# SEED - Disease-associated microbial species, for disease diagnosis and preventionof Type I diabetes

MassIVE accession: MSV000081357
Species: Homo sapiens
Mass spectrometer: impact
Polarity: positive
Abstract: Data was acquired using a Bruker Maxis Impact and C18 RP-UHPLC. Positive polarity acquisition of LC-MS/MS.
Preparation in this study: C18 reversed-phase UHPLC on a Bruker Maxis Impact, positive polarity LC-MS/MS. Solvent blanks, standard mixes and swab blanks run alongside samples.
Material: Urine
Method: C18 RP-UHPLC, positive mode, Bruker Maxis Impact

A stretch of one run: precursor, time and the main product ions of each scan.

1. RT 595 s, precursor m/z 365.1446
peak_mz	Abundance (%)
365.1447	100
90.9788	87
158.9678	30
226.9585	23
184.8938	9
243.1069	6
161.0221	5
222.9126	4

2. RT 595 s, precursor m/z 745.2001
peak_mz	Abundance (%)
745.1982	100
725.8494	25
725.5132	23
726.1853	14
726.5157	8
726.8483	3
226.9544	2
447.3017	2
438.2973	2
409.2785	2
467.3216	1
679.4775	1
448.3133	1
496.3370	1
117.0940	1
505.3422	1
525.8686	1
737.5087	1
438.7919	1
525.3639	1
621.4355	1
380.2573	1
727.1799	1
389.2625	1
743.3963	1
467.8191	1
743.4664	1
351.2371	1

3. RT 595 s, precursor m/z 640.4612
peak_mz	Abundance (%)
640.4597	100
390.8597	4
637.1931	3
337.1155	3
226.9583	3
362.8724	3
322.8763	3
637.4548	3
311.3023	2
240.9222	2
388.8545	2
430.8566	2

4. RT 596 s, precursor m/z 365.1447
peak_mz	Abundance (%)
365.1450	100
90.9787	69
158.9687	53
226.9572	28
243.1061	10
184.8941	8
161.0229	5
363.2249	4

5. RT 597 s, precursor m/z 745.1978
peak_mz	Abundance (%)
745.1972	100
725.8469	18
725.5140	15
726.1830	9
726.5220	5
438.2986	2
726.8418	2
496.3407	2
409.2773	1
525.3612	1
226.9555	1
467.3208	1
380.2595	1
447.3064	1
563.3851	1
742.1881	1
389.2636	1
621.4381	1
737.5197	1
554.3926	1
725.7692	1
158.9682	1
467.8273	1
583.4041	1
742.5385	1
409.7841	1
505.3450	1
186.1297	1

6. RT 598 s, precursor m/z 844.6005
peak_mz	Abundance (%)
844.6021	100
841.9401	5
841.5993	3
842.2712	3
842.5964	2
815.5884	1
447.2985	1
842.9468	1
186.1309	1
816.0709	1
226.9585	1
737.5164	1
563.3839	1
842.8355	1
679.4747	1
389.2611	1
157.1093	1
117.0938	1
175.1341	1
795.5631	1

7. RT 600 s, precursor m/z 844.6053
peak_mz	Abundance (%)
844.6023	100
841.9354	2
842.2714	2
841.6028	2
563.3889	1
505.3463	1
842.6075	1
679.4739	1
447.3045	1
737.5165	1
186.1290	1
117.0951	1
389.2567	1
842.9442	1

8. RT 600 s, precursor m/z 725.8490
peak_mz	Abundance (%)
725.8511	100
621.4344	2
438.2986	2
409.2870	1
226.9590	1
525.8707	1
679.4802	1
723.4796	1
467.3344	1
467.8195	1
380.2555	1
447.2959	1
438.7965	1
505.3559	1
313.2160	1
496.3398	1
722.9865	1
117.0941	1
389.2705	1
612.9412	1
158.9706	1
525.3672	1
554.3864	1
496.8462	1
664.4549	1

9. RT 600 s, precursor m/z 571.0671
peak_mz	Abundance (%)
571.0662	100
158.9694	3
226.9597	2
337.1143	2
365.1435	2
261.1185	1
447.3009	1
569.3231	1
390.8599	1
563.3903	1
389.2574	1
161.0256	1
322.8781	1
164.9288	1

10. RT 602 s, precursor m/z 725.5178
peak_mz	Abundance (%)
725.5148	100
226.9555	2
525.3658	2
467.3211	1
723.5018	1
447.3051	1
409.2782	1
496.3404	1
380.2611	1
389.2519	1
351.2322	1
496.8492	1
554.3959	1
679.4661	1
216.9281	1
563.3909	1
723.4681	1
505.3404	1
342.2243	1
157.1089	1
388.8586	1

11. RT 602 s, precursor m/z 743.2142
peak_mz	Abundance (%)
725.8455	100
725.5173	90
226.9578	55
409.2733	54
265.9722	51
726.1780	44
554.3863	43
467.3229	42
447.3032	41
737.5134	41
438.3001	41
496.3423	32
741.5312	29
679.4734	26
389.2603	24
409.7731	24
438.7936	24
740.2706	23
467.8279	22
496.8415	22
739.8402	22
739.7617	21
583.4083	20
739.6383	20

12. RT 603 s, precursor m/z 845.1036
peak_mz	Abundance (%)
845.1040	100
843.5929	6
505.3476	1
841.6001	1
841.9384	1
842.2670	1
679.4786	1
621.4301	1
842.5958	1
563.3926	1

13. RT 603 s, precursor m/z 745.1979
peak_mz	Abundance (%)
745.1978	100
725.5176	3
725.8539	3
726.1844	3
467.3206	2
726.5225	1
447.3047	1
389.2623	1
438.2970	1
496.3431	1
496.8419	1
525.3614	1
226.9570	1
679.4719	1
621.4316	1
438.7993	1
737.5245	1
265.9688	1
554.3798	1
525.8735	1
505.3484	1
467.8198	1
380.2540	1
563.3892	1
742.5234	1
351.2352	1
409.7790	1
409.2771	1

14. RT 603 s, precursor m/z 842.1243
peak_mz	Abundance (%)
226.9582	100
563.3889	63
621.4349	62
362.9365	56
737.5219	52
389.2607	48
117.0934	47
447.3057	46
186.1288	46
679.4796	43
839.5898	39
505.3444	38
175.1362	28
215.1510	27
99.0824	26
233.1820	25
157.1070	23
840.5887	23
738.5304	21
430.9280	20
680.4836	20
81.0332	19
795.5757	18
564.3940	17
313.2081	17
506.3454	17

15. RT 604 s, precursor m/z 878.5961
peak_mz	Abundance (%)
844.6017	100
845.1035	97
845.6072	58
846.1085	24
846.6107	6
843.5934	6
844.0950	4

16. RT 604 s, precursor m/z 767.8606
peak_mz	Abundance (%)
745.1997	100
744.8638	83
745.5316	64
745.8651	29
226.9578	23
746.2014	16
744.5210	6
746.5389	6
362.9351	6
158.9682	5
764.5330	5
765.0494	5
745.4659	4
430.9254	4
725.8459	3
725.5170	3

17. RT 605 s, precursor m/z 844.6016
peak_mz	Abundance (%)
844.6011	100
842.2722	1
841.9360	1
447.3016	1
842.6042	1
621.4302	1
841.5999	1
505.3435	1
737.5161	1

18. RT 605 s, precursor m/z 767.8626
peak_mz	Abundance (%)
745.1956	100
744.8620	92
745.5298	65
745.8688	36
226.9577	21
746.1980	13
746.5364	7
764.5459	5
744.5357	4
745.1037	4
765.5393	4
362.9377	4
725.8542	3
430.9274	3

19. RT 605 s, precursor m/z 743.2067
peak_mz	Abundance (%)
467.3180	100
226.9555	85
725.5135	82
438.2956	78
525.3625	65
725.8462	61
496.3461	57
583.4052	57
409.2719	56
740.0167	56
447.3036	54
737.5205	53
371.2467	52
741.5073	49
740.5218	45
679.4700	44
496.8384	43
467.8227	42
525.8641	42
563.3970	41
505.3454	40
739.5237	39
554.8891	39
380.2531	37
726.1776	37
438.7970	36
389.2605	31
554.3835	31

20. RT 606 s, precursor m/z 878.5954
peak_mz	Abundance (%)
844.6011	100
845.1021	94
845.6036	57
846.1068	20
846.6084	5
226.9572	5
843.5911	5
875.1254	4

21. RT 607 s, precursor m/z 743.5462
peak_mz	Abundance (%)
409.2768	100
496.3410	85
725.8534	84
467.3202	80
438.2945	73
226.9557	67
447.3003	66
554.3879	63
525.3615	62
725.5109	60
737.5187	60
467.8232	50
389.2627	46
496.8443	45
621.4320	44
679.4771	42
265.9710	41
726.1860	40
409.7773	39
380.2563	36
175.1394	36
740.5194	33
525.8625	32
438.7950	30
612.4288	30

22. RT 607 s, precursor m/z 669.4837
peak_mz	Abundance (%)
669.4847	100
666.2218	17
666.4797	17
226.9568	12
311.3069	11
666.7247	11
665.9764	10
158.9683	6
265.9700	4
666.9705	4
90.9789	3
216.9274	3
666.6732	3
173.1617	3
337.1169	3
667.9635	3
362.9372	3

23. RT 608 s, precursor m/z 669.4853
peak_mz	Abundance (%)
669.4830	100
226.9595	14
666.4756	12
666.2169	11
158.9669	10
666.7318	10
311.3067	7
666.9728	7
265.9684	5
90.9804	3
665.9741	3
667.2244	3
312.3026	3
129.9895	2
352.8439	2

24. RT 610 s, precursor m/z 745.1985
peak_mz	Abundance (%)
745.1979	100
438.2979	1
467.3204	1
496.3422	1
679.4783	1
409.2791	1
496.8445	1
380.2592	1
725.8489	1
467.8197	1
389.2621	1
737.5197	1
525.3694	1
505.3461	1
447.3019	1
117.0937	1
621.4342	1
554.3889	1
438.8023	1
726.1848	1

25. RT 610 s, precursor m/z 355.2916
peak_mz	Abundance (%)
355.2900	100
90.9785	15
216.9290	6
217.0875	5
80.9516	4
184.8910	4

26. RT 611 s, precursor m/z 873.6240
peak_mz	Abundance (%)
873.6237	100
871.5937	3
593.2875	2
844.5993	2
226.9566	2
870.7886	2
845.0953	2
871.7825	1
869.7753	1
795.5574	1
563.3856	1
447.3035	1
186.1272	1
117.0941	1
845.6048	1
679.4716	1
158.9672	1
621.4346	1
244.1736	1
157.1257	1
215.1506	1
594.2914	1
505.3522	1

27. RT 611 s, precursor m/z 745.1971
peak_mz	Abundance (%)
745.1973	100
438.2986	1
467.3231	1
409.2766	1
525.3645	1
447.3039	1
679.4733	1
409.7789	1
389.2618	1
380.2556	1
496.3431	1
505.3426	1
226.9572	1
554.3872	1
351.2339	1
438.7997	1
738.5254	1
621.4305	1

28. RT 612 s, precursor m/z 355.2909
peak_mz	Abundance (%)
355.2903	100
90.9799	20
80.9502	9

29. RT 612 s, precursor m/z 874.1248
peak_mz	Abundance (%)
874.1240	100
872.6107	7
505.3471	1
871.5956	1
226.9573	1
447.3044	1
737.5251	1
563.3898	1
389.2598	1
795.5589	1
870.7839	1
621.4364	1

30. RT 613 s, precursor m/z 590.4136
peak_mz	Abundance (%)
590.4137	100
587.5619	3
588.5687	2
142.9416	1
389.2591	1
447.3024	1
158.9698	1
226.9527	1
505.3476	1
380.7527	1

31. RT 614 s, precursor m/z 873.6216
peak_mz	Abundance (%)
873.6223	100
563.3863	1
505.3441	1
679.4708	1
447.3028	1
621.4286	1
737.5132	1
226.9566	1
870.7740	1

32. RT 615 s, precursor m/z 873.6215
peak_mz	Abundance (%)
873.6223	100
679.4746	1
447.3005	1
117.0940	1
505.3441	1
621.4366	1
563.3871	1
737.5142	1
389.2607	1
226.9564	1

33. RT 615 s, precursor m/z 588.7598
peak_mz	Abundance (%)
447.3048	100
389.2575	68
226.9580	60
563.3896	46
142.9413	45
158.9684	41
331.2178	40
216.9298	35
505.3452	33
585.3931	31
438.3011	26
584.9260	25

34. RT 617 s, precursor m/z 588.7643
peak_mz	Abundance (%)
447.3018	100
226.9575	73
563.3842	62
505.3469	61
158.9669	57
389.2574	56
331.2173	50
216.9261	43
561.3751	41
142.9414	40
337.1150	40
545.0082	40

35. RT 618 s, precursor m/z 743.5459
peak_mz	Abundance (%)
438.2994	100
525.3643	71
409.2784	70
467.3195	66
496.3360	61
679.4785	58
583.4054	53
737.5129	45
447.3024	45
226.9565	44
621.4277	42
117.0938	41
389.2573	39
265.9697	39
554.3820	39
186.1293	38
438.8010	35
740.2729	35
505.3452	35
351.2354	33
563.3902	32
380.2538	31
740.8428	29
741.5202	28
371.2490	26
525.8615	26

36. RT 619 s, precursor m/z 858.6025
peak_mz	Abundance (%)
858.6002	100
226.9555	7
158.9701	4
745.1921	3
679.4825	3
744.8777	3
233.1825	3
843.0716	2
362.9388	2
243.9467	2
186.1317	2
745.5226	2
216.9292	2
836.0778	2
854.5836	2
294.9428	2
117.0931	2
563.3898	2
853.6055	2

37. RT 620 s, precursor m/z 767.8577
peak_mz	Abundance (%)
745.1956	100
744.8618	96
745.5309	67
745.8660	39
746.2006	21
226.9567	10
764.5472	7
764.8739	5
764.2086	5
746.5294	5
765.2075	4

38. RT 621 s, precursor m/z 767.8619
peak_mz	Abundance (%)
745.1960	100
744.8618	82
745.5306	61
745.8651	32
746.1999	18
226.9562	12
764.5449	11
764.2073	6
764.8753	5
746.5342	4
765.2135	3

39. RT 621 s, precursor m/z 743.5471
peak_mz	Abundance (%)
467.3198	100
438.2982	97
496.3452	82
737.5201	71
409.2764	68
525.3654	66
679.4771	57
447.3044	55
438.7972	54
496.8409	51
554.3853	50
505.3477	48
525.8682	45
621.4292	44
389.2629	44
265.9679	42
563.3849	40
186.1314	40
583.4005	38
226.9543	35
740.0096	34
342.2303	33
738.5184	32
467.8199	31
380.2576	31
612.4288	30
409.7776	30

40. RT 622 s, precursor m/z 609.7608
peak_mz	Abundance (%)
609.7607	100
590.0793	10
590.7473	5
590.4185	4
158.9681	4
90.9793	3
200.9562	3
226.9595	2
268.9675	2
337.1070	2
573.3627	2
216.9288	2

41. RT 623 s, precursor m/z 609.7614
peak_mz	Abundance (%)
609.7615	100
590.0799	4
158.9675	2
590.7463	2
226.9571	2
590.4154	1
607.8992	1
604.5141	1
200.9590	1
608.0662	1

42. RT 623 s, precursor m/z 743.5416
peak_mz	Abundance (%)
467.3185	100
438.2968	99
496.3394	90
525.3602	88
737.5254	83
226.9564	79
380.2557	73
554.3857	73
679.4770	68
447.3020	67
409.2764	60
505.3431	58
740.0113	58
583.4025	56
496.8456	55
740.2617	54
621.4268	52
389.2578	52
563.3895	49
467.8194	48
740.5281	48
265.9702	46
438.8007	45
186.1305	45
738.5208	39

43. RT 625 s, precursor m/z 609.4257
peak_mz	Abundance (%)
609.4263	100
158.9678	1
265.9655	1
226.9578	1
129.9916	1
200.9577	1
337.1154	1
606.4120	1
590.0815	1

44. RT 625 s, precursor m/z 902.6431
peak_mz	Abundance (%)
902.6426	100
226.9568	3
430.9221	2
621.4359	1
362.9313	1
900.6444	1
873.6222	1
505.3416	1
744.8551	1
901.1302	1
117.0927	1
880.6259	1
880.9653	1
874.1199	1
390.2676	1
679.4780	1
186.1301	1
900.2981	1
795.5593	1
881.3015	1
889.8588	1
622.4319	1
175.1371	1
680.4791	1
313.2068	1
158.9713	1

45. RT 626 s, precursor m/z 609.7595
peak_mz	Abundance (%)
609.7603	100
447.2995	1
226.9572	1
505.3419	1
216.9264	1

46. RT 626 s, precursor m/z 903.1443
peak_mz	Abundance (%)
903.1443	100
901.6354	7
226.9565	1
737.5181	1
362.9354	1
679.4720	1
505.3459	1
447.3040	1
563.3836	1
900.6464	1
874.1202	1
745.1990	1
175.1363	1
498.9142	1
117.0939	1

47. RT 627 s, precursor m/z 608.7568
peak_mz	Abundance (%)
608.7549	100
265.9706	18
226.9572	14
129.9904	14
158.9674	12
467.3153	11
563.3922	10
409.2772	9
331.2122	9
505.3401	9
605.4283	8
389.2614	8
337.1128	7
447.3000	6
554.3751	6

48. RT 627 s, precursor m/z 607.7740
peak_mz	Abundance (%)
226.9559	100
265.9691	68
129.9912	65
158.9674	65
447.2977	57
200.9544	41
605.4258	40
563.3890	38
90.9785	33
389.2555	32
409.7781	28
135.0065	27
438.8009	26
313.2081	24
117.0927	23
409.2801	23
448.2994	23
337.1091	22
604.3434	20

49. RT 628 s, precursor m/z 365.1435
peak_mz	Abundance (%)
365.1440	100
90.9787	76
158.9678	58
226.9570	23
243.1039	5
161.0240	4

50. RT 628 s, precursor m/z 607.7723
peak_mz	Abundance (%)
265.9673	100
226.9577	96
158.9664	89
447.3041	65
505.3495	60
563.3893	60
129.9910	60
409.2778	45
200.9593	38
389.2598	36
605.4392	35
467.3168	35
197.9793	33
371.2469	32
337.1064	32
438.2963	31
506.3526	30

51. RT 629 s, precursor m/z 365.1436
peak_mz	Abundance (%)
365.1435	100
90.9785	88
158.9678	62
226.9550	26
243.1071	5
